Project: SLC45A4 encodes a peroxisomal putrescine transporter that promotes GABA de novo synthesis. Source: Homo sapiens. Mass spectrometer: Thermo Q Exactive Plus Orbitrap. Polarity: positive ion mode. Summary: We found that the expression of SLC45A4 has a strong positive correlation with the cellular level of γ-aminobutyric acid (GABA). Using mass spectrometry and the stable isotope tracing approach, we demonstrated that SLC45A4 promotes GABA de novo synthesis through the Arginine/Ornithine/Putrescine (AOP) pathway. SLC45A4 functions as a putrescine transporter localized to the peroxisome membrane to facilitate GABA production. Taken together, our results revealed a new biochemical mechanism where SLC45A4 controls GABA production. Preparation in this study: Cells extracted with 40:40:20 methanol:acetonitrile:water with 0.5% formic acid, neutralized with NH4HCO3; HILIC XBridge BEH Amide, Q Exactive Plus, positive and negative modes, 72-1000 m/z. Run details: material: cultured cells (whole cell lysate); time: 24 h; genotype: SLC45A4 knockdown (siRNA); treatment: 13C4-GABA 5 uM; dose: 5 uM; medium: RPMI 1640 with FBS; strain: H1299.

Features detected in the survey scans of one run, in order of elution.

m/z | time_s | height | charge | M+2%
247.003 | 268 | 7.5e4 | - | -
183.078 | 268 | 3.2e4 | - | -
90.092 | 268 | 1.4e5 | - | -
128.953 | 268 | 6.0e4 | - | -
252.180 | 268 | 4.8e4 | - | -
191.164 | 268 | 4.5e4 | - | -
261.109 | 269 | 1.9e5 | 1 | -
389.214 | 269 | 6.9e4 | - | -
249.206 | 269 | 3.9e4 | - | -
180.159 | 269 | 3.5e4 | - | -
324.216 | 269 | 7.1e4 | - | -
248.965 | 269 | 4.9e4 | - | -
207.989 | 270 | 7.0e4 | - | -
159.659 | 270 | 2.4e5 | - | -
284.185 | 270 | 2.3e5 | - | -
160.133 | 270 | 5.4e4 | - | -
115.118 | 271 | 1.2e5 | - | -
284.098 | 271 | 1.2e5 | - | -
149.013 | 271 | 5.0e4 | - | -
306.080 | 271 | 3.7e4 | - | -
159.185 | 271 | 3.3e4 | - | -
178.096 | 271 | 3.1e4 | - | -
167.013 | 271 | 2.0e5 | - | -
217.107 | 271 | 1.7e5 | - | -
125.986 | 271 | 5.9e4 | - | -
160.161 | 271 | 4.9e4 | - | -
114.128 | 273 | 8.5e4 | - | -
285.188 | 273 | 3.9e4 | - | -
91.053 | 273 | 3.3e4 | - | -
236.038 | 273 | 6.6e4 | - | -
89.079 | 273 | 6.5e4 | - | -
277.014 | 273 | 3.5e4 | - | -
196.118 | 273 | 3.4e4 | - | -
135.003 | 274 | 4.5e4 | - | -
309.930 | 274 | 3.9e4 | - | -
186.112 | 274 | 3.7e4 | - | -
252.015 | 274 | 1.5e5 | - | -
328.001 | 274 | 7.1e4 | - | -
398.988 | 274 | 6.7e4 | - | -
210.989 | 274 | 4.8e4 | - | -
329.980 | 274 | 3.6e4 | - | -
142.086 | 274 | 3.2e4 | - | -
292.991 | 275 | 9.1e4 | - | -
195.011 | 275 | 7.0e4 | - | -
383.010 | 275 | 4.8e4 | - | -
285.990 | 275 | 4.3e4 | - | -
280.175 | 275 | 3.6e4 | - | -
245.095 | 275 | 4.1e4 | - | -
368.977 | 276 | 7.6e4 | - | -
353.000 | 276 | 5.8e4 | - | -
407.283 | 277 | 2.6e5 | - | -
436.341 | 277 | 1.5e5 | - | -
125.071 | 278 | 7.7e4 | - | -
140.107 | 278 | 3.4e4 | - | -
374.062 | 280 | 3.1e4 | - | -
408.285 | 280 | 4.5e4 | - | -
89.035 | 281 | 9.4e4 | - | -
179.163 | 281 | 3.5e4 | - | -
464.373 | 281 | 3.4e4 | - | -
271.096 | 282 | 1.1e5 | - | -
448.290 | 282 | 3.4e4 | - | -
252.144 | 282 | 3.3e4 | - | -
236.074 | 282 | 3.2e4 | - | -
293.078 | 283 | 8.3e4 | - | -
211.039 | 283 | 3.6e4 | - | -
431.383 | 283 | 2.1e5 | - | -
437.345 | 283 | 4.2e4 | - | -
255.118 | 283 | 6.0e4 | - | -
230.070 | 283 | 5.4e4 | - | -
572.933 | 283 | 3.9e4 | - | -
569.936 | 283 | 3.3e4 | - | -
147.168 | 284 | 4.5e4 | - | -
129.139 | 284 | 3.1e4 | - | -
432.387 | 285 | 5.6e4 | - | -
80.050 | 287 | 3.4e4 | - | -
353.116 | 287 | 4.9e4 | - | -
158.117 | 289 | 4.7e4 | - | -
172.097 | 289 | 5.6e4 | - | -
265.176 | 290 | 3.5e4 | - | -
242.099 | 290 | 1.1e5 | - | -
299.091 | 290 | 3.6e4 | - | -
166.122 | 291 | 7.6e4 | - | -
215.157 | 291 | 3.4e4 | - | -
232.169 | 292 | 5.0e4 | - | -
184.003 | 294 | 2.6e5 | - | -
207.993 | 294 | 3.1e4 | - | -
254.159 | 295 | 3.2e4 | - | -
571.931 | 295 | 1.7e5 | - | -
552.909 | 296 | 6.5e4 | - | -
172.133 | 296 | 4.3e4 | - | -
537.878 | 296 | 1.4e5 | 1 | -
168.025 | 296 | 4.4e4 | - | -
214.987 | 296 | 6.7e4 | - | -
535.882 | 296 | 3.3e4 | - | -
177.007 | 296 | 3.2e4 | - | -
329.243 | 297 | 5.6e4 | - | -
155.106 | 297 | 3.2e4 | - | -
225.029 | 297 | 1.4e5 | - | -
578.904 | 297 | 6.1e4 | - | -
165.125 | 297 | 5.9e4 | - | -
